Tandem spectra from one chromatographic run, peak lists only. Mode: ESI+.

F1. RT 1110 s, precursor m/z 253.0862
235.2342 100
210.9601 64
195.0268 58
193.0037 43
207.2592 22
217.2235 18
151.1451 10
225.1895 9
176.9155 8
175.0115 5
155.0551 5
123.1457 5
125.0879 4
133.0859 4

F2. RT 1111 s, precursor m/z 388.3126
269.2440 100
223.0482 31
333.0593 14
133.0843 11
279.1125 8
328.9500 6
329.9531 5
255.2483 5
241.0619 5
107.0237 4
105.9648 4

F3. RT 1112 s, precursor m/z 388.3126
371.1960 100
269.2290 50
370.2699 25
328.2336 10
353.2763 8
274.1267 5
372.0984 5
284.3304 4
379.2482 4

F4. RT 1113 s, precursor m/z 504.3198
487.3169 100
363.2954 72
486.3279 14

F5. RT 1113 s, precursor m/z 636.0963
127.0736 100
573.0632 97
109.0634 29
184.0705 24
99.0431 24
155.0680 17
99.0792 12
517.0356 11
173.0786 11
133.0838 6
580.2155 6
141.0894 6
627.6630 5
224.7934 5
541.5950 4
168.1894 4
260.3122 4

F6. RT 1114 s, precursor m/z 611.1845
259.0096 100
356.0659 73
447.1634 72
117.0085 69
355.0653 55
279.1104 52
179.0442 32
271.2018 31
215.1397 30
149.0348 25
377.0864 25
221.0809 23
165.0291 22
161.0340 20
223.0484 19
285.0060 15
286.0067 13
222.0809 13
299.0574 12
159.0786 12
181.0235 11
523.0959 11
611.1840 11
239.0919 10
401.9796 10
485.1775 10
281.0480 10
321.0247 10
300.0569 10
405.0202 8
282.0476 7
241.1911 7
297.1219 6
416.0310 6
311.0420 5
147.0191 5

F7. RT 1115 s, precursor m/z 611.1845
447.1374 100
258.9539 85
523.1725 82
356.0251 77
355.0277 57
579.2158 50
405.0148 41
555.2635 16
533.2726 14
181.0108 13
515.2355 10
578.2675 10
593.1420 8
297.1617 8
271.1969 7
594.2747 7
553.1152 7
372.2049 6
377.1359 5
353.1823 5
549.1858 5
493.3085 5
581.3018 5
465.3358 4
241.1429 4
281.0442 4

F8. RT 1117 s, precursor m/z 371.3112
259.1066 100
355.0421 65
241.0858 36
315.1062 21
328.9848 21
128.9865 21
146.9719 19
353.1516 15
354.3589 11
268.1926 4

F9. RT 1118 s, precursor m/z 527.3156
510.3588 100
398.1297 40
454.1443 36
191.0878 31
509.3912 22
342.3600 7
484.2883 6
386.4068 5
518.8670 4

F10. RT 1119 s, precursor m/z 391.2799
279.0704 100
148.9571 77
113.0448 29
261.0925 22
166.9312 16
373.2298 13

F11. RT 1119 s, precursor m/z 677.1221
515.3119 100
184.0704 88
538.5894 17
657.9986 15
540.9732 15
215.0675 15
391.8615 15
452.8366 13
390.1249 13
496.7996 12
496.6712 12
308.0428 12

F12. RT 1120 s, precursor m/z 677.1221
659.5750 100
658.7659 98
621.4208 83
619.2677 51
515.3981 47
592.0488 41
574.2532 39
616.6025 35
617.3265 29
557.3430 29
541.3039 24
579.4666 22
526.5740 21
184.1636 20
620.3242 18
518.3318 17
527.5786 17
634.4804 17
559.2321 16
556.2294 15
660.5653 15
594.9984 15
389.1444 15
588.4376 15
520.5410 14
447.3809 14
531.4798 14
632.9891 13
453.4497 13
476.9988 13
564.3336 12
618.4620 12
382.0915 12
577.3928 12
495.1885 12
650.6750 11

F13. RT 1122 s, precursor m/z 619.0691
127.0737 100
573.0640 98
109.0635 38
99.0430 20
155.0682 15
517.0380 15
99.0793 12
173.0786 7
305.9764 5

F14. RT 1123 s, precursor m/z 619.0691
601.0562 100
573.1029 56
154.9785 10

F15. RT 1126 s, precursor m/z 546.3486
184.0708 100
104.1058 43
185.0744 19
529.3411 9
105.1090 8

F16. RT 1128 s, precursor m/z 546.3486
529.3826 100
184.0230 17
530.3946 17
528.3674 8
185.0276 5

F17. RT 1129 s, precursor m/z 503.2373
485.2959 100
362.1940 45
486.3235 44
361.2613 7
471.2756 6
442.3653 6
495.1279 4
473.1940 4
460.2940 4

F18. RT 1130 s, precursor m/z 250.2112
250.2106 100
241.9843 14
223.9737 4
232.0721 3
164.9172 2
232.1295 1
232.2046 1
212.0047 1
228.1887 1

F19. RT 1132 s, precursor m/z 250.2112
232.1911 100
222.0450 39
194.0951 37
118.0242 29
123.1518 24
206.1376 21
172.1680 21
206.9133 18
152.0677 17
153.1517 16
209.1537 15
170.0664 14
214.1634 14
233.0806 13
233.9510 12
219.9605 12
208.0272 9
82.1145 9
113.0525 9
138.1640 7
134.0277 6

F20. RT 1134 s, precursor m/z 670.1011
652.4644 100
651.5333 68
611.5720 63
571.5867 56
585.1702 40
610.2129 35
625.2415 33
530.2424 30
653.2943 28
408.9328 28
613.2476 28
635.0982 28
442.8555 27
596.3922 26
609.3360 26
412.2020 25
607.3160 24
415.1735 23
627.1743 23
482.8099 22
319.1923 22
647.9602 20
519.3532 20
637.0362 19
581.3148 18
605.1202 17
587.5593 17
661.3407 17
628.1500 17
332.3925 16
572.4421 16
494.5871 15
515.0475 15
528.6143 15
489.3903 14
567.2181 14

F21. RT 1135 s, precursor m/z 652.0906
143.0683 100
115.0739 51
171.0628 23
547.0479 9

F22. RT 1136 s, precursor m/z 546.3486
184.0708 100
104.1058 50
546.3472 16
528.3372 9

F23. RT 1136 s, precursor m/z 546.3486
528.3766 100
184.0027 21
529.3850 17

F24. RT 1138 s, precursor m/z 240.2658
222.1830 100
182.1361 36
180.0723 23
195.1618 22
86.0884 21
204.1006 21
196.1486 20
133.0735 19
223.0798 19
164.0763 17
142.0884 13
146.9312 11
125.0629 8
197.9720 7
144.1227 6
134.1219 6
89.0462 5

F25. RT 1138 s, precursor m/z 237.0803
116.9666 100
195.0334 66
134.9768 10

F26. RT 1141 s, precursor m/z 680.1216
662.4553 100
624.1714 44
663.4533 24
595.2834 17
623.2800 13
518.3521 11
661.3960 11
451.1491 11
479.2866 10
644.2773 10
618.8802 10
636.2255 9
568.2891 9
620.4125 7
653.1240 6
556.4219 5
642.2311 5
470.4972 5
397.1255 5
473.7090 5
411.1195 5
648.5496 5
616.7681 5
638.2789 4
429.3022 4
641.2092 4
544.4291 4
492.9146 4
628.3275 4

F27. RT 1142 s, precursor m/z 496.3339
184.0707 100
104.1058 34
496.3329 13
478.3225 7

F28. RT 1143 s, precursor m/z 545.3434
146.9797 100
486.2607 72
340.2879 41
339.2847 18
485.2579 16
184.0708 15
545.3370 14
283.2593 13
187.0939 11
104.1056 10
147.9836 6
284.2632 5

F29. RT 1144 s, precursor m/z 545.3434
486.2986 100
485.2996 30
528.3741 16
527.4384 14
283.3299 4

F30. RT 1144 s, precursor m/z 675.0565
675.0543 100
657.0446 54
563.1465 45
619.2095 36
562.1523 25
618.2148 21
184.0712 13
389.1406 11
507.0841 9
561.1479 8
333.0785 8
133.0844 6
388.1466 5
506.0892 3
615.0354 3
104.1057 3
331.0804 3
387.1437 3
505.0844 3

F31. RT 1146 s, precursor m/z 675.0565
657.0544 100
619.2350 16
618.2604 14

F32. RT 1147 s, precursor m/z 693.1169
675.4699 100
183.9753 66
674.5504 65
518.3729 39
649.3189 39
650.1369 32
517.4360 30
633.4816 22
547.5344 17
415.3527 16
676.4637 15
632.4263 15
544.5434 14
546.8090 12
578.7004 12
588.7722 12
443.1667 11
519.4575 11
648.3685 11
637.0989 10
638.9788 10
265.7227 10
451.3929 9
661.3268 9
595.4045 9
656.6493 8
638.0029 8
309.1107 8
505.5599 8
524.4307 8
465.3030 8
560.3994 8
573.3817 7
651.2824 7
665.2928 7
630.7357 7

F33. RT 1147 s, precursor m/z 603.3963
459.2424 100
104.1058 66
518.3138 43
95.0845 12
109.0999 10
146.9799 9
156.0637 7
157.0673 7
121.0999 6
273.1759 6
97.1000 5
123.1152 5
262.0770 5
135.1150 4
265.2485 4

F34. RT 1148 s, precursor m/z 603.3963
518.3417 100
585.2231 24
545.3044 12
586.6200 10
544.4846 10
341.1396 9
571.3057 9
539.1877 9
441.2234 8
541.4295 8
365.1172 7
319.3139 7
530.4641 6
599.9346 5
543.1859 5
427.3472 5
185.9494 5
139.0283 5
175.0682 5
567.7640 5
516.3162 5
417.1442 5
523.3351 4
532.1822 4

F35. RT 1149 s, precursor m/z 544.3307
485.2575 100
146.9799 60
544.3298 38
339.2851 28
104.1059 5
361.2667 4
184.0710 4

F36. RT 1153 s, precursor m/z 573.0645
109.0635 100
184.0707 65
517.0381 43
573.0631 41
127.0736 29
104.1059 21
185.0747 9
345.1826 9
105.1092 7
511.2119 6
133.0842 5

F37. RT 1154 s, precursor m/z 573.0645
555.3959 100
554.4072 71
512.3724 39
345.2653 29
513.3532 26
511.3039 23
517.1467 22
344.4094 17
515.5020 16
183.9983 14
564.1545 12
556.4852 11
346.0856 9
529.2982 8
537.4745 8
497.4071 8
321.2090 8
530.7844 7
544.4443 7
185.1271 7
372.2114 6
467.4574 6
455.2968 6
545.3091 6
499.4977 5
483.0762 5
273.6997 5
441.2480 5
316.1850 5
501.7817 5
475.3018 4
564.8763 4
261.0984 4
498.2980 4

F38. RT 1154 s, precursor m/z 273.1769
273.1777 100
116.9665 10
255.1712 7
147.1150 1
109.1000 1
255.2093 1
241.0593 1
95.0843 1
217.1576 1
161.1307 1
231.9205 1
111.0416 1
119.0845 1
175.1099 1
161.9254 1
239.8507 1
175.1506 1
245.9226 1

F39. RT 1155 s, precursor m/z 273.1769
255.1280 100
216.9274 44
189.1239 38
123.8517 17
261.1028 10

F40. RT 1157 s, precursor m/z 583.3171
565.3284 100
341.2849 27
525.3235 8
455.2820 6
496.2912 5
564.5216 4

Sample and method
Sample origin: Homo sapiens
Acquired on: LTQ Orbitrap Velos
Preparation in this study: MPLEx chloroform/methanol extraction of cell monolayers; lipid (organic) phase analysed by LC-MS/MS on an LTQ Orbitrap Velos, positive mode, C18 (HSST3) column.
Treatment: pandemic H1N1 influenza virus (Cal04)
Method: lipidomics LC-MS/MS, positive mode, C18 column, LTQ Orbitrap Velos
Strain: Calu-3
Time: 7 h
Material: cultured lung cells, lipid extract
Extract: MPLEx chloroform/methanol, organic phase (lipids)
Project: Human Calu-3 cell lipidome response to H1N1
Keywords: omics, lipidomics, H7N9
